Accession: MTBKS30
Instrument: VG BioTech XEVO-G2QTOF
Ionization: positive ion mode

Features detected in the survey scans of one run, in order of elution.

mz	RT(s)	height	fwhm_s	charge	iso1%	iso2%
111.114	501	2.2e2	3	-	-	-
140.994	501	1.2e2	2	-	-	-
101.070	501	1.1e2	1	-	-	-
281.247	501	3.1e2	3	-	-	-
163.036	501	2.2e2	5	-	-	-
153.127	501	1.7e2	2	-	-	-
143.040	501	1.3e2	4	-	-	-
227.201	501	1.3e2	2	-	-	-
143.123	501	1.2e2	1	-	-	-
188.960	501	1.1e2	2	-	-	-
102.012	501	1.1e2	3	-	-	-
148.058	501	1.7e2	6	-	-	-
279.226	501	1.5e2	1	-	-	-
94.045	502	1.2e2	2	-	-	-
190.959	502	1.9e2	2	-	-	-
128.109	502	1.2e2	2	-	-	-
353.265	503	2.6e2	1	-	-	-
110.020	503	2.4e2	4	-	-	-
128.105	503	2.4e2	1	-	-	-
284.908	503	1.4e2	4	-	-	-
281.243	504	2.8e2	1	-	-	-
147.930	504	1.3e2	3	-	-	-
148.056	504	1.2e2	2	-	-	-
141.984	504	2.6e2	1	-	-	-
223.990	504	1.9e2	1	-	-	-
211.168	504	2.0e2	2	-	-	-
295.227	504	1.7e2	1	-	-	-
151.036	504	1.2e2	5	-	-	-
90.506	504	3.6e2	5	-	-	-
139.986	505	3.6e2	7	-	-	-
447.254	505	1.3e2	2	-	-	-
295.222	505	1.2e2	1	-	-	-
199.171	505	1.5e2	3	-	-	-
223.982	505	1.4e2	1	-	-	-
186.955	505	1.1e2	3	-	-	-
182.984	505	1.5e2	3	-	-	-
224.163	506	3.1e2	2	-	-	-
186.979	506	2.3e2	8	-	-	-
149.931	506	1.7e2	6	-	-	-
282.254	506	1.4e2	2	-	-	-
182.964	506	1.1e2	5	-	-	-
336.262	506	1.2e2	1	-	-	-
279.235	506	3.2e2	2	-	-	-
147.930	506	2.2e2	2	-	-	-
156.990	506	1.5e2	2	-	-	-
188.957	506	2.7e2	4	-	-	-
281.248	507	2.7e2	5	-	-	-
131.532	507	1.4e2	3	-	-	-
142.124	507	2.4e2	8	-	-	-
130.044	507	1.3e2	2	-	-	-
449.103	507	1.3e2	4	-	-	-
165.983	507	1.2e2	3	-	-	-
186.983	507	2.3e2	4	-	-	-
153.125	508	2.1e2	5	-	-	-
211.166	508	1.6e2	2	-	-	-
171.147	508	1.5e2	2	-	-	-
90.508	510	3.3e2	2	-	-	-
188.960	510	2.1e2	3	-	-	-
169.977	510	1.7e2	4	-	-	-
213.183	510	1.6e2	4	-	-	-
281.244	510	2.0e2	3	-	-	-
476.288	510	1.3e2	4	-	-	-
251.200	510	1.4e2	4	-	-	-
336.263	510	1.2e2	8	-	-	-
156.988	510	2.4e2	2	-	-	-
91.503	510	1.5e2	1	-	-	-
139.991	511	3.1e2	2	-	-	-
279.235	511	2.6e2	4	-	-	-
281.239	511	1.3e2	4	-	-	-
279.228	511	3.8e2	4	-	-	-
181.119	511	2.0e2	3	-	-	-
182.960	511	1.1e2	2	-	-	-
227.201	511	1.6e2	1	-	-	-
519.324	511	1.2e2	2	-	-	-
115.964	511	1.1e2	2	-	-	-
518.334	511	1.9e2	1	-	-	-
335.205	511	1.7e2	6	-	-	-
112.519	512	3.0e2	4	-	-	-
156.991	512	1.9e2	2	-	-	-
337.271	512	1.2e2	5	-	-	-
177.164	512	1.5e2	2	-	-	-
223.991	512	1.4e2	2	-	-	-
213.148	512	2.7e2	5	-	-	-
163.038	512	2.3e2	5	-	-	-
130.007	512	1.9e2	2	-	-	-
110.017	512	1.8e2	3	-	-	-
165.982	512	1.4e2	2	-	-	-
153.128	513	1.8e2	3	-	-	-
139.982	513	1.7e2	1	-	-	-
190.957	513	1.9e2	2	-	-	-
336.255	513	1.4e2	1	-	-	-
132.534	513	1.4e2	2	-	-	-
90.509	513	3.0e2	4	-	-	-
158.003	513	2.9e2	7	-	-	-
131.534	514	1.8e2	1	-	-	-
284.909	514	1.4e2	3	-	-	-
297.249	514	1.7e2	2	-	-	-
110.021	514	2.4e2	8	-	-	-
113.016	514	2.8e2	4	-	-	-
158.963	514	2.6e2	2	-	-	-
140.995	514	1.4e2	5	-	-	-
115.960	514	1.2e2	1	-	-	-
186.982	515	3.0e2	3	-	-	-
295.225	515	2.1e2	1	-	-	-
139.987	515	3.9e2	3	-	-	-
130.049	515	1.9e2	4	-	-	-
149.927	515	1.5e2	2	-	-	-
195.994	515	1.4e2	2	-	-	-
309.204	515	1.2e2	2	-	-	-
353.265	515	2.1e2	3	-	-	-
128.107	515	1.5e2	5	-	-	-
148.057	515	1.4e2	1	-	-	-
335.194	515	1.6e2	1	-	-	-
186.976	515	1.4e2	1	-	-	-
158.960	516	2.7e2	13	-	-	-
297.243	516	3.1e2	1	-	-	-
156.993	516	1.2e2	1	-	-	-
447.251	516	1.4e2	2	-	-	-
171.147	516	1.2e2	1	-	-	-
149.931	517	1.4e2	2	-	-	-
113.099	517	1.2e2	1	-	-	-
335.201	517	1.8e2	2	-	-	-
91.504	517	2.3e2	7	-	-	-
467.235	517	1.2e2	3	-	-	-
186.989	517	1.2e2	2	-	-	-
90.506	518	3.2e2	5	-	-	-
163.039	518	2.0e2	8	-	-	-
275.204	518	1.6e2	3	-	-	-
336.255	518	1.6e2	4	-	-	-
147.928	518	1.4e2	3	-	-	-
130.008	518	1.8e2	7	-	-	-
293.208	518	2.7e2	5	-	-	-
188.954	518	1.6e2	1	-	-	-
128.105	518	1.2e2	6	-	-	-
449.114	520	1.1e2	5	-	-	-
190.955	521	1.2e2	3	-	-	-
148.061	521	1.2e2	4	-	-	-
158.002	521	3.1e2	6	-	-	-
199.168	521	1.4e2	2	-	-	-
109.522	521	1.2e2	2	-	-	-
111.520	521	2.7e2	1	-	-	-
297.243	521	1.9e2	3	-	-	-
223.991	521	1.4e2	2	-	-	-
281.245	522	2.3e2	4	-	-	-
178.995	522	1.1e2	2	-	-	-
113.016	522	2.4e2	1	-	-	-
141.979	522	2.0e2	1	-	-	-
297.250	522	1.6e2	2	-	-	-
148.057	522	1.4e2	6	-	-	-
130.006	522	1.5e2	6	-	-	-
518.329	522	3.6e2	2	-	-	-
295.229	522	1.6e2	1	-	-	-
130.048	523	1.6e2	6	-	-	-
156.989	523	2.0e2	3	-	-	-
355.097	523	1.1e2	2	-	-	-
335.253	523	2.6e2	1	-	-	-
91.502	523	1.9e2	3	-	-	-
190.957	523	1.6e2	1	-	-	-
158.988	523	1.3e2	3	-	-	-
279.233	524	3.1e2	7	-	-	-
91.506	524	1.5e2	2	-	-	-
130.964	524	1.1e2	3	-	-	-
112.520	524	2.3e2	1	-	-	-
186.987	524	1.8e2	2	-	-	-
156.995	524	1.2e2	1	-	-	-
239.202	525	1.1e2	1	-	-	-
223.986	525	2.0e2	1	-	-	-
225.189	525	1.4e2	1	-	-	-
336.258	525	1.1e2	3	-	-	-
335.201	525	2.1e2	1	-	-	-
186.980	525	2.9e2	3	-	-	-
449.110	525	1.8e2	2	-	-	-
186.957	525	1.1e2	2	-	-	-
110.019	526	2.6e2	3	-	-	-
90.505	526	3.5e2	4	-	-	-
149.929	526	1.9e2	3	-	-	-
157.997	526	1.3e2	2	-	-	-
251.199	526	1.1e2	3	-	-	-
111.521	526	3.6e2	4	-	-	-
148.062	526	1.9e2	1	-	-	-
89.507	526	1.6e2	1	-	-	-
353.212	526	1.2e2	6	-	-	-
141.983	526	2.0e2	6	-	-	-
281.247	526	2.0e2	2	-	-	-
195.995	526	1.2e2	7	-	-	-
178.991	526	1.1e2	1	-	-	-
184.994	526	1.1e2	1	-	-	-
112.517	526	2.9e2	1	-	-	-
140.992	526	1.7e2	3	-	-	-
186.976	526	1.7e2	2	-	-	-
227.201	526	1.5e2	3	-	-	-
130.051	526	1.3e2	1	-	-	-
279.229	527	2.8e2	2	-	-	-
335.261	527	2.4e2	2	-	-	-
156.988	527	2.2e2	1	-	-	-
171.146	527	1.2e2	2	-	-	-
195.991	527	1.5e2	2	-	-	-
329.249	527	1.4e2	2	-	-	-
147.934	527	1.9e2	1	-	-	-
128.105	527	1.7e2	2	-	-	-
190.956	527	1.6e2	5	-	-	-
148.058	527	1.1e2	2	-	-	-
158.003	528	2.8e2	6	-	-	-
91.501	528	1.5e2	3	-	-	-
128.950	528	1.4e2	1	-	-	-
163.039	528	3.4e2	7	-	-	-
91.504	528	2.4e2	2	-	-	-
199.171	528	1.4e2	1	-	-	-
186.982	528	2.7e2	5	-	-	-
153.128	528	1.3e2	6	-	-	-
165.983	528	1.1e2	6	-	-	-
141.980	529	1.9e2	3	-	-	-
335.249	529	1.4e2	4	-	-	-
158.001	529	1.9e2	2	-	-	-
297.244	530	2.8e2	5	-	-	-
112.519	530	2.0e2	4	-	-	-
140.994	531	2.1e2	5	-	-	-
158.962	531	2.8e2	5	-	-	-
195.988	532	1.1e2	4	-	-	-
158.958	532	2.9e2	4	-	-	-
128.106	532	1.5e2	2	-	-	-
281.243	533	1.7e2	2	-	-	-
353.209	533	1.1e2	2	-	-	-
149.934	533	1.5e2	3	-	-	-
139.985	533	3.3e2	1	-	-	-
130.048	533	1.3e2	5	-	-	-
176.090	533	1.3e2	2	-	-	-
225.185	534	1.4e2	1	-	-	-
141.981	534	1.6e2	2	-	-	-
195.992	534	1.4e2	3	-	-	-
148.058	534	1.3e2	2	-	-	-
295.230	534	1.2e2	1	-	-	-
279.232	534	3.7e2	5	-	-	-
158.963	534	1.8e2	1	-	-	-
199.169	534	1.3e2	2	-	-	-
281.248	535	2.3e2	1	-	-	-
149.929	535	1.7e2	2	-	-	-
140.996	535	1.4e2	2	-	-	-
223.988	535	1.8e2	4	-	-	-
153.129	535	1.6e2	2	-	-	-
147.928	535	1.6e2	3	-	-	-
277.212	535	1.2e2	2	-	-	-
141.985	536	2.4e2	2	-	-	-
90.508	536	3.5e2	1	-	-	-
186.982	536	3.1e2	2	-	-	-
277.219	536	1.6e2	2	-	-	-
165.979	536	1.2e2	1	-	-	-
256.912	536	1.2e2	2	-	-	-
284.912	536	1.1e2	2	-	-	-
163.036	536	1.5e2	4	-	-	-
148.060	536	1.8e2	1	-	-	-
130.007	536	1.5e2	5	-	-	-
158.960	536	2.5e2	7	-	-	-
335.195	536	1.5e2	3	-	-	-
160.094	536	1.1e2	2	-	-	-
157.998	537	1.4e2	2	-	-	-
112.519	537	2.2e2	1	-	-	-
190.958	537	1.6e2	3	-	-	-
115.963	537	1.1e2	1	-	-	-
147.930	537	1.6e2	4	-	-	-
140.995	538	1.3e2	1	-	-	-
342.295	538	1.1e2	2	-	-	-
130.049	538	2.1e2	2	-	-	-
279.238	538	1.9e2	2	-	-	-
94.045	538	1.5e2	2	-	-	-
91.502	538	2.2e2	1	-	-	-
91.507	538	1.5e2	3	-	-	-
153.127	538	1.1e2	4	-	-	-
171.150	539	1.4e2	4	-	-	-
140.992	539	1.6e2	3	-	-	-
114.016	539	1.4e2	3	-	-	-
169.978	539	1.2e2	5	-	-	-
297.243	539	2.8e2	2	-	-	-
186.982	539	2.2e2	4	-	-	-
223.992	541	1.3e2	3	-	-	-
128.949	541	1.2e2	3	-	-	-
141.982	541	2.5e2	4	-	-	-
110.019	541	2.4e2	2	-	-	-
195.990	541	1.3e2	3	-	-	-
143.957	541	1.2e2	3	-	-	-
113.016	542	3.5e2	8	-	-	-
335.198	542	1.8e2	1	-	-	-
158.000	542	1.5e2	3	-	-	-
149.932	542	1.5e2	3	-	-	-
223.987	542	1.8e2	2	-	-	-
148.059	542	1.3e2	1	-	-	-
90.503	543	2.4e2	2	-	-	-
385.334	543	2.2e2	1	-	-	-
113.100	543	1.8e2	1	-	-	-
279.227	543	1.7e2	2	-	-	-
353.211	543	1.2e2	1	-	-	-
165.983	543	1.3e2	6	-	-	-
151.039	543	1.3e2	5	-	-	-
241.216	543	1.2e2	1	-	-	-
158.003	543	2.7e2	2	-	-	-
188.957	543	1.8e2	2	-	-	-
142.123	543	3.7e2	5	-	-	-
91.499	544	1.5e2	2	-	-	-
130.966	544	1.1e2	3	-	-	-
110.019	544	2.1e2	4	-	-	-
140.995	544	1.4e2	4	-	-	-
156.990	544	1.9e2	3	-	-	-
284.331	544	3.8e2	1	-	-	-
190.959	544	1.5e2	2	-	-	-
182.966	545	1.2e2	2	-	-	-
284.334	545	3.2e2	3	-	-	-
337.272	545	2.0e2	5	-	-	-
110.023	545	1.4e2	2	-	-	-
284.912	545	1.2e2	3	-	-	-
225.183	545	1.1e2	2	-	-	-
227.199	545	1.5e2	5	-	-	-
199.173	545	1.3e2	2	-	-	-
188.961	546	1.4e2	2	-	-	-
284.918	546	1.1e2	2	-	-	-
171.149	546	1.1e2	5	-	-	-
281.255	546	2.0e2	2	-	-	-
297.252	546	1.3e2	1	-	-	-
335.204	546	1.3e2	2	-	-	-
163.039	547	2.4e2	4	-	-	-
148.062	547	1.6e2	2	-	-	-
281.241	547	1.2e2	3	-	-	-
279.229	547	2.2e2	2	-	-	-
158.003	548	1.9e2	4	-	-	-
149.931	548	1.7e2	9	-	-	-
128.107	548	1.5e2	2	-	-	-
297.239	548	1.7e2	4	-	-	-
255.231	548	1.6e2	5	-	-	-
284.334	549	3.9e2	4	-	-	-
521.329	549	2.5e2	3	-	-	-
113.103	549	1.2e2	3	-	-	-
130.007	549	2.0e2	4	-	-	-
115.963	549	1.5e2	3	-	-	-
381.084	549	1.2e2	2	-	-	-
297.248	549	1.2e2	4	-	-	-
102.126	549	1.1e2	5	-	-	-
186.982	549	3.4e2	6	-	-	-
186.979	551	2.4e2	6	-	-	-
281.248	551	2.2e2	3	-	-	-
110.019	551	1.8e2	4	-	-	-
353.265	551	2.3e2	4	-	-	-
200.201	551	1.1e2	3	-	-	-
158.964	551	1.6e2	1	-	-	-
106.083	551	1.2e2	3	-	-	-
167.999	551	1.1e2	3	-	-	-
353.273	552	2.7e2	3	1	31	-
130.048	552	1.7e2	8	-	-	-
158.956	552	1.4e2	1	-	-	-
255.235	552	1.8e2	2	-	-	-
158.000	552	1.7e2	4	-	-	-
142.991	552	1.3e2	2	-	-	-
279.222	552	1.1e2	1	-	-	-
91.503	553	2.3e2	7	-	-	-
335.203	553	1.8e2	3	-	-	-
182.965	553	1.5e2	6	-	-	-
158.960	553	2.6e2	7	-	-	-
141.983	553	2.1e2	3	-	-	-
163.036	553	1.9e2	2	-	-	-
160.981	553	1.2e2	2	-	-	-
112.519	553	2.3e2	5	-	-	-
147.931	553	1.9e2	1	-	-	-
142.123	554	3.3e2	3	-	-	-
156.994	554	2.3e2	2	-	-	-
128.105	554	2.2e2	1	-	-	-
281.246	554	1.8e2	3	-	-	-
190.959	554	1.5e2	3	-	-	-
158.983	554	1.4e2	1	-	-	-
188.960	554	1.3e2	5	-	-	-
255.232	554	1.2e2	3	-	-	-
110.020	554	2.4e2	2	-	-	-
131.533	554	2.3e2	8	-	-	-
279.234	554	2.1e2	5	-	-	-
353.211	554	1.4e2	2	-	-	-
178.991	554	1.3e2	2	-	-	-
111.523	555	3.9e2	2	-	-	-
171.149	555	1.4e2	3	-	-	-
327.081	555	1.4e2	2	-	-	-
381.079	555	1.2e2	1	-	-	-
284.331	555	1.7e2	2	-	-	-
297.243	555	1.2e2	5	-	-	-
99.512	555	1.2e2	3	-	-	-
251.207	555	1.2e2	1	-	-	-
160.095	555	1.2e2	1	-	-	-
130.051	555	1.9e2	1	-	-	-
190.957	556	1.6e2	1	-	-	-
91.505	556	2.2e2	1	-	-	-
227.203	556	1.5e2	2	-	-	-
449.111	556	1.1e2	1	-	-	-
223.980	556	1.3e2	3	-	-	-
91.502	557	2.0e2	2	-	-	-
224.157	557	2.3e2	1	-	-	-
158.000	557	2.0e2	1	-	-	-
140.997	557	1.9e2	5	-	-	-
101.071	557	1.7e2	1	-	-	-
149.927	557	1.3e2	2	-	-	-
149.933	557	1.2e2	6	-	-	-
156.989	558	2.6e2	1	-	-	-
163.041	558	2.3e2	3	-	-	-
279.228	558	1.9e2	5	-	-	-
147.930	558	1.7e2	2	-	-	-
190.957	558	1.4e2	2	-	-	-
